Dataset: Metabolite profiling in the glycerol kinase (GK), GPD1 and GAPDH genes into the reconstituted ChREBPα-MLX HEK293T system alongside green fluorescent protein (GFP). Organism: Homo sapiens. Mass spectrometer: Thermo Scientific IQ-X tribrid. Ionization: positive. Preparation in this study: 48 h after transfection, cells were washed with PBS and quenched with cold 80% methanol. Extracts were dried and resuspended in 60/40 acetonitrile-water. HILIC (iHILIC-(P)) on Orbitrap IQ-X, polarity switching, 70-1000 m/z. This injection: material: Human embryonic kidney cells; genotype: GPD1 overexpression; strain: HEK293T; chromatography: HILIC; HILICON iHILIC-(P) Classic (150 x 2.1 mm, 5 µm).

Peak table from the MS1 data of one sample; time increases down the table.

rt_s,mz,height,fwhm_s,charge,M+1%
327,341.183,1.0e5,21,-,-
327,101.071,9.8e4,17,-,-
327,207.124,9.5e4,30,-,-
327,133.037,8.7e4,11,-,-
327,194.154,8.6e4,20,-,-
327,150.072,8.4e4,11,-,-
327,112.087,6.2e4,23,-,-
327,293.117,5.9e4,6,-,-
327,118.032,5.9e4,6,-,-
327,165.114,5.8e4,18,-,-
327,384.055,5.6e4,11,-,-
327,150.544,5.4e4,9,-,-
327,230.140,5.1e4,9,-,-
327,127.087,3.6e4,35,-,-
329,227.043,4.9e5,8,-,-
329,150.064,4.1e5,15,-,-
329,211.069,4.1e5,8,-,-
329,175.072,3.2e5,26,-,-
329,168.066,3.1e5,33,-,-
329,260.053,1.7e5,15,-,-
329,191.103,1.7e5,11,-,-
329,231.098,1.6e5,9,-,-
329,234.078,1.4e5,21,-,-
329,173.129,1.3e5,9,-,-
329,139.059,1.3e5,12,-,-
329,158.045,1.3e5,24,-,-
329,244.130,1.3e5,21,-,-
329,143.082,1.1e5,12,-,-
329,401.251,1.1e5,8,-,-
329,104.055,1.0e5,11,-,-
329,221.113,1.0e5,12,-,-
329,158.154,9.9e4,33,-,-
329,242.159,9.3e4,18,-,-
329,378.134,9.2e4,8,-,-
329,332.183,9.0e4,12,-,-
329,212.165,8.7e4,40,-,-
329,244.079,8.0e4,14,-,-
329,252.123,7.5e4,15,-,-
329,334.082,7.2e4,14,-,-
329,229.097,6.9e4,18,-,-
329,118.089,6.8e4,12,-,-
329,253.119,6.5e4,17,-,-
329,284.161,6.3e4,12,-,-
329,260.186,6.1e4,12,-,-
329,250.082,5.6e4,17,-,-
329,226.119,4.9e4,20,-,-
329,383.219,4.6e4,12,-,-
329,404.150,4.4e4,9,-,-
329,367.198,3.9e4,9,-,-
329,184.134,3.7e4,18,-,-
329,113.071,3.5e4,30,-,-
329,198.210,3.5e4,11,-,-
329,193.134,3.4e4,30,-,-
329,160.043,3.4e4,33,-,-
330,119.016,2.8e5,18,-,-
330,99.055,1.8e5,35,-,-
330,255.109,1.5e5,9,-,-
330,95.060,1.1e5,38,-,-
330,136.043,9.9e4,21,-,-
330,315.167,8.7e4,12,-,-
330,237.124,8.1e4,24,-,-
330,182.081,8.0e4,11,-,-
330,262.111,7.9e4,8,-,-
330,197.054,5.2e4,9,-,-
330,262.148,4.5e4,20,-,-
330,184.043,4.4e4,6,-,-
330,117.102,4.0e4,23,-,-
330,386.230,3.6e4,6,-,-
330,219.142,3.3e4,9,-,-
332,354.134,3.7e4,8,-,-
333,312.112,3.2e5,12,1,14
333,266.056,1.7e5,13,1,30
333,266.075,5.2e4,6,-,-
333,277.062,5.1e4,11,-,-
335,243.038,6.5e5,9,1,8
335,250.051,6.0e5,20,1,8
335,267.109,3.8e5,9,1,12
335,282.049,2.6e5,9,-,-
335,227.064,2.4e5,9,-,-
335,487.179,1.5e5,6,-,-
335,413.143,1.5e5,7,-,-
335,228.110,8.1e4,9,-,-
335,455.182,6.2e4,7,-,-
335,373.246,4.6e4,7,-,-
335,162.055,4.5e4,9,-,-
335,426.188,3.7e4,10,-,-
336,127.123,3.3e5,9,-,-
336,174.124,3.1e5,7,-,-
336,146.060,3.0e5,11,1,9
336,175.087,2.6e5,12,1,15
336,206.095,2.5e5,11,-,-
336,132.081,2.1e5,11,-,-
336,158.084,2.1e5,10,-,-
336,227.080,1.7e5,11,1,23
336,157.076,1.7e5,10,-,-
336,219.077,1.5e5,11,-,-
336,163.072,1.5e5,9,-,-
336,409.173,1.4e5,7,-,-
336,409.188,1.3e5,9,1,32
336,76.039,1.3e5,11,-,-
336,281.009,1.0e5,14,-,-
336,201.087,9.0e4,9,-,-
336,144.081,8.1e4,11,-,-
336,240.123,7.5e4,7,-,-
336,237.087,7.4e4,24,-,-
336,118.065,6.7e4,12,-,-
336,458.155,6.1e4,12,-,-
336,283.033,5.2e4,9,-,-
336,177.076,5.1e4,12,-,-
336,158.060,5.0e4,9,-,-
336,249.061,4.9e4,11,-,-
336,191.082,4.9e4,11,-,-
336,161.038,4.6e4,18,-,-
336,201.066,4.6e4,9,-,-
336,241.059,3.9e4,10,-,-
336,169.061,3.9e4,6,-,-
336,189.067,3.9e4,9,-,-
336,170.060,3.8e4,7,-,-
336,143.073,3.8e4,6,-,-
336,367.127,3.6e4,7,-,-
336,160.076,3.3e4,11,-,-
338,221.092,5.5e5,11,-,-
338,187.072,4.0e5,12,-,-
338,245.077,2.8e5,9,1,9
338,265.035,1.3e5,11,-,-
338,275.172,1.2e5,12,-,-
338,209.056,7.6e4,9,-,-
338,673.341,6.6e4,8,1,38
338,230.114,5.8e4,35,-,-
338,345.178,5.6e4,20,-,-
338,230.093,5.0e4,8,-,-
338,145.061,4.9e4,9,-,-
338,257.114,4.8e4,12,-,-
338,449.225,3.7e4,11,-,-
338,189.068,3.3e4,6,-,-
338,212.114,3.3e4,6,-,-
339,239.139,2.5e5,29,1,15
339,285.120,2.5e5,9,1,11
339,295.130,1.2e5,9,-,-
339,126.055,1.1e5,30,-,-
339,226.108,5.6e4,38,-,-
339,289.140,5.3e4,8,-,-
339,156.102,4.4e4,21,-,-
339,149.024,4.4e4,33,-,-
339,100.039,3.3e4,35,-,-
341,246.109,3.1e5,9,-,-
341,162.022,1.4e5,21,-,-
341,273.049,1.0e5,6,-,-
341,227.114,7.9e4,11,-,-
341,296.134,5.9e4,9,-,-
341,332.074,5.1e4,26,-,-
341,270.074,4.0e4,8,-,-
341,318.301,3.6e4,14,-,-
341,252.090,3.3e4,8,-,-
342,103.050,6.6e4,9,-,-
342,88.039,4.6e4,23,-,-
344,112.896,1.9e5,18,-,-
344,160.061,1.1e5,11,-,-
344,187.063,3.9e4,11,-,-
345,139.050,6.2e5,14,-,-
345,196.097,2.2e5,8,-,-
345,134.081,1.3e5,11,-,-
345,172.097,7.4e4,38,-,-
345,82.053,6.6e4,14,-,-
345,125.000,5.7e4,18,-,-
345,730.003,5.5e4,12,-,-
345,266.139,4.9e4,6,-,-
345,153.041,4.8e4,8,-,-
345,146.118,4.3e4,8,-,-
345,188.092,3.8e4,26,-,-
345,282.144,3.8e4,8,-,-
345,97.076,3.3e4,15,-,-
347,218.139,5.4e5,8,-,-
347,239.106,5.0e5,8,-,-
347,205.127,4.7e5,8,-,-
347,111.055,4.6e5,11,-,-
347,192.033,3.3e5,9,-,-
347,232.155,2.6e5,8,-,-
347,194.118,1.8e5,38,-,-
347,74.097,1.8e5,32,-,-
347,125.071,1.3e5,35,-,-
347,170.081,8.8e4,15,-,-
347,327.167,8.8e4,20,-,-
347,120.102,7.2e4,29,-,-
347,96.922,7.1e4,21,-,-
347,391.055,7.0e4,26,-,-
347,195.123,7.0e4,35,-,-
347,123.079,6.9e4,38,-,-
347,240.098,6.5e4,8,-,-
347,358.198,5.8e4,17,-,-
347,132.077,4.8e4,15,-,-
347,151.097,4.7e4,32,-,-
347,142.086,4.7e4,36,-,-
347,100.076,4.3e4,40,-,-
347,344.182,4.2e4,20,-,-
347,221.121,3.5e4,27,-,-
347,154.086,3.5e4,29,-,-
347,96.045,3.4e4,30,-,-
347,348.070,3.4e4,29,-,-
348,177.044,5.2e5,11,-,-
